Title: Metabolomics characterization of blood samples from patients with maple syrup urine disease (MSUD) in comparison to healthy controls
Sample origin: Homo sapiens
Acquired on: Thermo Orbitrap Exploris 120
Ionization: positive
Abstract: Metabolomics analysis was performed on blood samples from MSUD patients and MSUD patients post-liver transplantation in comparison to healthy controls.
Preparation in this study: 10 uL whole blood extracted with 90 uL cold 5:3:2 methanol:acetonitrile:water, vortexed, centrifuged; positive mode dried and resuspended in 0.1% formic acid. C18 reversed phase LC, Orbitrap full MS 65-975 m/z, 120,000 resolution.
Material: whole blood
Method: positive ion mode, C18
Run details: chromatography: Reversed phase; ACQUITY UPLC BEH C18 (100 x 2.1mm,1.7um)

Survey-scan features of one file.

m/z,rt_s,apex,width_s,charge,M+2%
386.0249,44,8.4e5,4,-,-
113.0347,45,1.1e7,7,1,4
333.0527,45,4.7e6,3,2,-
136.0617,45,2.6e6,4,-,-
370.0514,45,1.9e6,3,-,-
151.0576,45,1.4e6,3,-,-
137.0158,45,1.3e6,4,-,-
230.1131,45,1.3e6,6,-,-
154.0346,45,9.3e5,6,-,-
84.0671,45,9.1e5,4,-,-
158.1173,45,8.8e5,3,-,-
386.0461,45,4.5e6,4,-,-
665.0966,45,3.5e6,3,1,-
402.0203,45,2.3e6,3,-,-
214.0107,45,1.6e6,3,-,-
203.1387,45,1.5e6,3,-,-
208.6159,45,1.1e6,3,-,-
687.0788,45,9.6e5,5,-,-
205.0284,45,9.0e5,7,-,-
200.0400,46,4.4e6,12,-,-
198.0370,46,4.4e6,4,-,-
176.0550,46,3.0e6,3,-,-
172.0400,46,2.9e6,9,-,-
124.0392,46,2.5e6,9,-,-
87.0267,46,2.3e6,5,-,-
131.0189,46,2.0e6,2,-,-
104.0531,46,1.1e7,6,-,-
148.0424,46,6.6e6,7,-,-
286.0960,46,4.1e6,4,-,-
428.0358,46,2.1e6,11,-,-
233.0586,46,1.1e6,7,-,-
168.0653,46,7.7e5,8,-,-
82.0655,47,1.1e7,6,-,-
330.0720,47,1.0e7,6,1,4
346.0463,47,6.4e6,5,1,10
135.0028,47,3.3e6,8,-,-
179.0482,47,1.7e6,5,-,-
352.0539,47,1.6e6,5,-,-
202.0376,47,8.5e5,12,-,-
132.0957,47,1.0e6,5,-,-
132.1308,47,9.3e5,5,-,-
137.0393,47,2.7e6,8,-,-
368.0282,47,1.4e6,5,-,-
96.0447,47,1.2e6,8,-,-
84.0780,47,9.8e5,6,-,-
130.0167,48,1.3e6,9,-,-
259.0931,48,2.0e6,8,-,-
137.0783,49,9.0e5,5,-,-
225.1310,49,8.5e5,15,-,-
128.0192,50,8.5e6,14,-,-
136.0756,50,9.4e6,11,-,-
82.0655,50,9.3e6,1,-,-
165.0544,50,7.7e6,12,-,-
664.1153,50,7.2e6,7,1,4
332.5609,50,5.2e6,7,2,-
137.0591,50,2.2e6,2,-,-
542.0671,50,1.7e6,8,-,-
564.0491,50,9.0e5,5,-,-
124.0586,51,1.1e7,9,1,-
102.0916,51,5.9e6,12,-,-
124.0523,51,1.5e6,8,-,-
171.0666,51,7.8e5,26,-,-
181.0093,51,1.9e6,10,-,-
686.0969,51,1.5e6,5,-,-
152.0316,51,1.1e6,9,-,-
175.1075,52,2.2e6,7,-,-
123.0801,52,1.2e6,4,-,-
123.0502,52,1.0e6,5,-,-
82.5375,52,6.8e6,6,-,-
251.1638,52,1.1e6,42,-,-
84.0950,52,1.1e6,5,-,-
290.1338,52,8.8e5,12,-,-
130.0498,53,8.8e6,11,1,-
205.0203,53,2.7e6,6,-,-
91.5427,53,8.7e5,10,-,-
295.0655,53,1.3e7,9,1,-
138.0427,53,8.9e6,8,1,-
114.0734,53,7.9e6,44,-,-
119.0352,53,3.2e6,6,-,-
196.9832,53,1.9e6,6,-,-
132.0958,53,1.7e6,7,-,-
282.1189,53,1.5e6,4,-,-
246.1442,53,1.1e6,4,-,-
160.0247,53,8.7e5,10,-,-
273.0835,54,7.8e6,4,1,-
311.0393,54,5.5e6,11,1,-
83.5363,54,2.2e6,10,-,-
141.9583,54,1.9e6,36,-,-
182.1034,54,1.6e6,5,-,-
88.1124,54,1.1e6,9,-,-
256.9909,54,1.0e6,17,-,-
82.0655,54,1.1e7,10,-,-
318.1187,54,3.7e6,6,-,-
110.0350,54,2.4e6,6,-,-
223.0309,54,1.1e6,9,-,-
268.1396,54,5.0e6,17,1,-
100.0246,54,2.7e6,11,-,-
137.0745,55,2.0e6,2,-,-
132.1290,55,2.0e6,8,-,-
82.5375,55,7.2e6,3,-,-
132.0734,56,2.4e6,5,-,-
241.1540,56,1.0e6,16,-,-
104.1072,57,1.3e7,5,-,-
82.5375,57,8.0e6,6,-,-
121.0647,57,4.9e6,2,-,-
132.0958,57,2.3e6,6,-,-
280.0912,58,1.5e6,17,-,-
219.1334,58,9.2e5,11,-,-
213.1228,59,1.9e6,14,2,-
175.0223,59,9.9e5,5,-,-
95.0494,59,5.0e6,9,-,-
270.1440,59,8.8e5,10,-,-
119.0491,60,6.8e6,7,-,-
104.1072,60,1.3e7,7,-,-
94.0454,61,2.7e6,21,-,-
267.0580,61,6.4e6,9,1,-
245.0762,61,2.3e6,10,-,-
83.0378,61,1.4e6,12,-,-
137.0788,62,3.1e6,7,-,-
230.1858,62,3.0e6,5,-,-
313.0507,62,2.2e6,10,-,-
120.0525,62,1.2e6,8,-,-
207.9851,62,1.2e6,16,-,-
98.9844,62,9.6e6,10,-,-
296.0650,62,1.5e6,9,-,-
283.0319,62,1.2e6,4,-,-
365.0219,62,1.1e6,3,-,-
366.0394,62,8.6e5,5,-,-
82.0655,63,1.1e7,17,-,-
258.1094,63,7.6e6,17,1,-
95.0494,63,7.2e6,6,-,-
322.0759,63,5.5e6,5,1,-
214.0583,63,2.7e6,7,-,-
124.0474,63,1.6e6,6,-,-
198.0844,63,1.5e6,14,-,-
503.1490,63,1.2e6,4,-,-
118.0651,63,1.1e6,6,-,-
193.0396,63,1.0e6,3,-,-
119.0491,63,1.1e7,4,-,-
344.0578,63,6.3e6,8,1,-
360.0317,63,3.5e6,8,1,-
453.1697,63,1.4e6,4,-,-
73.5323,63,1.4e6,26,-,-
343.0528,63,9.0e5,6,-,-
382.0132,63,8.6e5,4,-,-
91.0545,64,1.2e7,8,1,-
204.0627,64,8.0e6,9,1,-
133.0991,64,3.0e6,7,-,-
107.0493,64,1.5e6,14,-,-
226.0444,64,1.3e6,4,-,-
108.0809,64,8.1e5,8,-,-
87.1001,64,1.4e7,12,1,-
147.0438,64,9.9e6,8,1,-
220.0365,64,4.3e6,7,-,-
137.0594,64,2.5e6,25,-,-
250.0554,64,1.2e6,5,-,-
109.0649,64,8.6e5,5,-,-
119.0855,65,3.1e6,9,-,-
179.9903,65,1.3e6,45,-,-
115.0754,65,9.0e5,7,-,-
154.0471,66,2.6e6,13,-,-
327.0787,66,1.0e6,4,-,-
170.0211,66,8.9e5,14,-,-
82.5375,67,6.6e6,11,-,-
85.0845,68,6.3e6,5,-,-
102.0915,68,6.0e6,19,-,-
128.0191,68,8.7e6,10,-,-
233.1125,68,1.6e6,12,-,-
87.1002,70,1.1e7,4,1,-
128.0192,70,9.3e6,3,-,-
200.0763,71,1.3e6,13,-,-
218.0868,71,9.8e5,11,-,-
154.0836,71,5.9e6,10,1,-
134.1059,71,3.5e6,15,-,-
176.0655,71,2.1e6,7,-,-
192.0393,71,1.4e6,7,-,-
170.0574,72,1.0e6,10,-,-
128.0192,73,9.1e6,2,-,-
112.8958,73,1.2e6,13,-,-
132.1138,73,9.9e5,4,-,-
303.1657,73,8.2e5,4,-,-
110.0088,74,4.2e6,32,-,-
102.1279,75,2.8e6,13,-,-
88.0760,75,5.6e6,10,-,-
153.1271,75,1.0e6,92,-,-
128.0192,76,1.0e7,8,-,-
119.0855,76,3.2e6,13,-,-
106.0500,76,3.6e6,2,-,-
104.1072,76,1.1e7,16,-,-
82.5375,76,5.2e6,3,-,-
194.1172,76,1.8e6,8,-,-
106.0500,78,3.2e6,21,-,-
110.0088,78,4.4e6,8,-,-
133.0606,78,3.4e6,22,-,-
119.0855,79,2.9e6,2,-,-
216.6169,79,2.1e6,4,2,-
112.0506,80,9.7e5,3,-,-
286.1865,80,9.7e5,3,-,-
432.2262,80,8.8e5,2,-,-
189.1230,80,1.2e7,3,1,-
